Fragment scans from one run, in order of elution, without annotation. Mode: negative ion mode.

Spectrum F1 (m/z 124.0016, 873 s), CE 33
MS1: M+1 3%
major (>50%): 124.003; 59.014

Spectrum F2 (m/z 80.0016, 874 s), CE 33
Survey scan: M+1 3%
major (>50%): 80.002 | minor (<10%): 79.958

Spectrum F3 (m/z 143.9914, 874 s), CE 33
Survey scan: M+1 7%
major (>50%): 61.988 | minor (<10%): 143.992

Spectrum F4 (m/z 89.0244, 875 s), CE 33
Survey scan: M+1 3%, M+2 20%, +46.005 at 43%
major (>50%): 89.024 | minor (<10%): 66.568

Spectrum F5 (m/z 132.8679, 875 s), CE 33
major (>50%): 132.868 | minor (<10%): 79.059

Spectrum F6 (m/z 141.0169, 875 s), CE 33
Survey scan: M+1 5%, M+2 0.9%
major (>50%): 59.014 | minor (<10%): 141.017

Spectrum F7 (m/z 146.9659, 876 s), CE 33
major (>50%): 61.988 | moderate (10-50%): 146.966

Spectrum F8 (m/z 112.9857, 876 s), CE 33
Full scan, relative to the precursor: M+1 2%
major (>50%): 68.996 | moderate (10-50%): 112.986

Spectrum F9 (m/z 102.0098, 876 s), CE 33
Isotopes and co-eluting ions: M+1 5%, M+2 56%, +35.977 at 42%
major (>50%): 102.010 | moderate (10-50%): 92.457

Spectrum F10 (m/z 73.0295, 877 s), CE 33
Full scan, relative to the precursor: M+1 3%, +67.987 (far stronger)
major (>50%): 73.030 | minor (<10%): 62.005

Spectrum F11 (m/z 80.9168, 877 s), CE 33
major (>50%): 80.917 | minor (<10%): 81.005; 80.965

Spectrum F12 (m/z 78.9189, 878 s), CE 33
major (>50%): 78.919 | minor (<10%): 71.431

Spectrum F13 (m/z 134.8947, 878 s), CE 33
major (>50%): 134.895 | moderate (10-50%): 66.010 | minor (<10%): 108.040; 108.032; 108.023; 99.926; 93.021; 92.025; 65.999

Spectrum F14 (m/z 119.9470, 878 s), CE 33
major (>50%): 93.021; 61.988 | moderate (10-50%): 119.947 | minor (<10%): 77.969; 66.010

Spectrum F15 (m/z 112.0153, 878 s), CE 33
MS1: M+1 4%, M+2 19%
major (>50%): 112.015 | moderate (10-50%): 68.996

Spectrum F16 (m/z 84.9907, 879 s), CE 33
major (>50%): 84.991 | minor (<10%): 57.993

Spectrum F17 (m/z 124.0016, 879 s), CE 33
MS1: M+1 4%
major (>50%): 124.003 | moderate (10-50%): 65.019

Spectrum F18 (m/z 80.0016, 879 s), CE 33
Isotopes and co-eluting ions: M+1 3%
major (>50%): 80.002 | minor (<10%): 69.617

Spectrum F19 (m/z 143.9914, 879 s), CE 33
major (>50%): 61.988 | minor (<10%): 143.992

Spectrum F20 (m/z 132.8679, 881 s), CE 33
major (>50%): 132.868 | minor (<10%): 133.051; 133.040; 133.028; 133.015; 132.930; 132.900

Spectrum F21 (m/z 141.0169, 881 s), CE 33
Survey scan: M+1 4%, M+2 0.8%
major (>50%): 59.014 | minor (<10%): 141.017

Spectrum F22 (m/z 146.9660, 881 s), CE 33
major (>50%): 61.988 | moderate (10-50%): 146.966

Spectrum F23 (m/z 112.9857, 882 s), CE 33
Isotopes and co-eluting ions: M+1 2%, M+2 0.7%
major (>50%): 68.996 | moderate (10-50%): 112.986

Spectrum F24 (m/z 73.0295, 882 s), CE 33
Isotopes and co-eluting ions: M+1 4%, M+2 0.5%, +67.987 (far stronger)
major (>50%): 73.030 | moderate (10-50%): 72.993

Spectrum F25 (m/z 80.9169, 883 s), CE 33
major (>50%): 80.917 | minor (<10%): 58.903; 53.924

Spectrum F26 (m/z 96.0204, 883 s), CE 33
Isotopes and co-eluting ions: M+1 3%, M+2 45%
major (>50%): 96.020 | minor (<10%): 89.159; 62.713; 55.410

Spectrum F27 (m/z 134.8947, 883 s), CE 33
major (>50%): 134.895 | moderate (10-50%): 108.032; 93.021; 66.010 | minor (<10%): 108.009; 99.926; 92.025; 92.013; 65.999; 65.014

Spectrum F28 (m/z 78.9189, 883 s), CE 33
major (>50%): 78.919 | moderate (10-50%): 79.018 | minor (<10%): 78.959

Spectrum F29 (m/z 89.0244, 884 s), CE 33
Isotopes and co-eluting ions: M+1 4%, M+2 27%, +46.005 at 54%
major (>50%): 89.024 | minor (<10%): 82.053; 74.680; 69.564; 60.110; 59.014; 56.372; 53.279

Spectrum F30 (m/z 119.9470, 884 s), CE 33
major (>50%): 93.021; 61.988 | moderate (10-50%): 119.947 | minor (<10%): 66.010

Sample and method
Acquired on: Thermo Orbitrap Exploris 120
Study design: Tests whether loss of TIGAR in intestinal epithelium changes glycolysis and pentose phosphate pathway metabolites in mouse colon. Colon tissue from floxed control and epithelium-specific TIGAR knockout mice was compared with and without DSS-induced colitis, 3 mice per group.
This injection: run type: pooled QC; material: Colon; chromatography: HILIC; ACQUITY UPLC BEH Amide (150 x 2.1 mm, 1.7 μm)
Title: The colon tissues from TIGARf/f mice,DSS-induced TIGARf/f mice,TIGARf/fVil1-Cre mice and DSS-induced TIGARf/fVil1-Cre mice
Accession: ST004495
